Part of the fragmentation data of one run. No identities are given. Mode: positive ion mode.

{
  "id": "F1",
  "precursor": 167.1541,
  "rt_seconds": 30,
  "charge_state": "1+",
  "msms": [[84.960, 100], [167.154, 46], [102.971, 23], [120.981, 14], [143.997, 5]]
}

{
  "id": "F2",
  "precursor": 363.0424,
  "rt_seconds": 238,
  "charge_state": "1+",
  "msms": [[353.059, 100], [335.048, 52], [363.043, 45], [208.039, 24], [226.050, 8], [317.037, 6], [180.044, 6], [84.960, 5], [271.086, 5], [198.055, 3]]
}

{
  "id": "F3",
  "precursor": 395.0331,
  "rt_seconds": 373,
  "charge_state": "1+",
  "msms": [[385.049, 100], [367.038, 88], [370.025, 12], [349.029, 9], [352.017, 5], [395.034, 5], [369.013, 4], [390.056, 4]]
}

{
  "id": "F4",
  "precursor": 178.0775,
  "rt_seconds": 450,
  "msms": [[119.049, 100], [178.077, 54], [91.055, 37], [88.022, 11], [150.027, 9], [93.001, 6], [160.076, 6]]
}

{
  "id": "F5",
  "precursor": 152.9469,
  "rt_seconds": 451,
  "msms": [[130.017, 100], [102.022, 74], [111.081, 61], [93.070, 54], [109.065, 35], [107.001, 28], [114.905, 27], [136.086, 26]]
}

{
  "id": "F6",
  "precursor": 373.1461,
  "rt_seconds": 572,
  "msms": [[268.097, 100], [286.108, 74], [314.139, 17], [269.101, 16], [90.977, 11], [287.111, 9], [315.144, 7], [247.892, 6], [113.142, 5]]
}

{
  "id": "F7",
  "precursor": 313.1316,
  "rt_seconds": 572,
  "msms": [[313.131, 100], [241.110, 32], [268.097, 20], [285.099, 17], [286.107, 16], [240.102, 11], [213.115, 7], [285.135, 3], [212.107, 3], [257.104, 2], [284.092, 2], [298.107, 2], [269.104, 2], [211.100, 1]]
}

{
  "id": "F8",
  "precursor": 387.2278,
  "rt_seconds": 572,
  "msms": [[268.097, 100], [286.107, 88], [314.139, 16]]
}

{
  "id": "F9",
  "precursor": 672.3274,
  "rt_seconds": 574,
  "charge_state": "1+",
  "msms": [[268.097, 100], [286.107, 84], [314.139, 50]]
}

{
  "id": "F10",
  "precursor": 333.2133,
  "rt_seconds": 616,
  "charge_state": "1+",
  "msms": [[333.213, 100], [104.968, 17], [122.979, 12], [85.102, 3], [102.953, 2], [128.953, 1], [97.102, 1], [259.133, 1], [80.932, 1]]
}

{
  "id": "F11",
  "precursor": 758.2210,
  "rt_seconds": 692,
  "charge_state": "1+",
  "msms": [[299.062, 100], [91.058, 39], [359.028, 37], [167.055, 29], [239.095, 26], [149.045, 25], [225.043, 23], [415.036, 16], [281.052, 14], [344.978, 13], [355.070, 13], [285.243, 11], [221.086, 10], [429.088, 9]]
}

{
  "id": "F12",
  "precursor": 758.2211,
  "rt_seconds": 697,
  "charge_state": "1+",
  "msms": [[299.062, 100], [359.028, 37], [91.058, 36], [167.055, 34], [239.095, 25], [149.045, 22], [225.043, 18], [344.976, 17], [281.051, 16], [415.036, 14], [355.070, 13], [221.084, 11], [429.090, 11], [285.010, 7]]
}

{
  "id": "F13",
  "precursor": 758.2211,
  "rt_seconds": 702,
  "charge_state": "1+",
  "msms": [[299.062, 100], [359.028, 38], [91.058, 36], [167.055, 34], [149.045, 23], [239.095, 22], [225.043, 19], [344.976, 17], [281.051, 15], [355.070, 13], [415.037, 13], [221.084, 12], [429.089, 11], [285.010, 9]]
}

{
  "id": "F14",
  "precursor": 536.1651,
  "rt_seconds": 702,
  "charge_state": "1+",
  "msms": [[299.062, 100], [167.055, 26], [149.045, 19], [344.977, 16], [281.051, 14], [91.058, 13], [415.037, 12], [359.029, 9], [239.095, 7], [283.030, 7], [225.043, 5], [223.064, 4], [221.084, 3]]
}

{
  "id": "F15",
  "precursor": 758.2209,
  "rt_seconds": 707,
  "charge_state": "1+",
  "msms": [[299.062, 100], [91.058, 38], [359.028, 33], [167.055, 33], [239.094, 24], [149.045, 23], [225.043, 19], [344.976, 17], [355.070, 14], [281.051, 14], [415.038, 12], [221.084, 11], [285.010, 10], [429.089, 9]]
}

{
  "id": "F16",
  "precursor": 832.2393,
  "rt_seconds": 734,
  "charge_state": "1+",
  "msms": [[355.070, 100], [299.062, 85], [91.058, 52], [239.095, 46], [285.009, 34], [167.055, 29], [225.042, 24], [359.028, 23], [221.084, 22], [149.045, 21], [281.052, 13], [344.976, 12], [373.081, 11], [415.038, 11]]
}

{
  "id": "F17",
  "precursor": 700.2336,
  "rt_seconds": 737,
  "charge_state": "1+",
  "msms": [[355.070, 100], [299.062, 83], [91.058, 81], [285.010, 63], [359.028, 51], [225.043, 33], [223.064, 27], [268.978, 20], [371.101, 20], [429.088, 18], [167.056, 18], [373.081, 13], [149.045, 11], [281.050, 10]]
}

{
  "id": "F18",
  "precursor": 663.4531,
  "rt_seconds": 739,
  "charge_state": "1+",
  "msms": [[495.266, 100], [439.203, 66], [383.141, 46], [551.329, 41], [327.078, 30], [607.392, 22], [663.458, 4]]
}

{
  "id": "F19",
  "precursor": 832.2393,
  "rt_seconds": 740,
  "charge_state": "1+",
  "msms": [[355.070, 100], [299.061, 89], [91.058, 68], [239.095, 52], [285.009, 49], [167.055, 35], [149.045, 25], [359.028, 23], [221.084, 21], [225.043, 19], [344.976, 18], [415.036, 13], [281.051, 13], [268.979, 11]]
}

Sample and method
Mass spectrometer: Q Exactive
Preparation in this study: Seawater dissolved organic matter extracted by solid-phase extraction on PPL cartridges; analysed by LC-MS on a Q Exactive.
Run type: pooled QC
Title: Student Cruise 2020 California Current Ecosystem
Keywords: DOM, Ocean, CCE
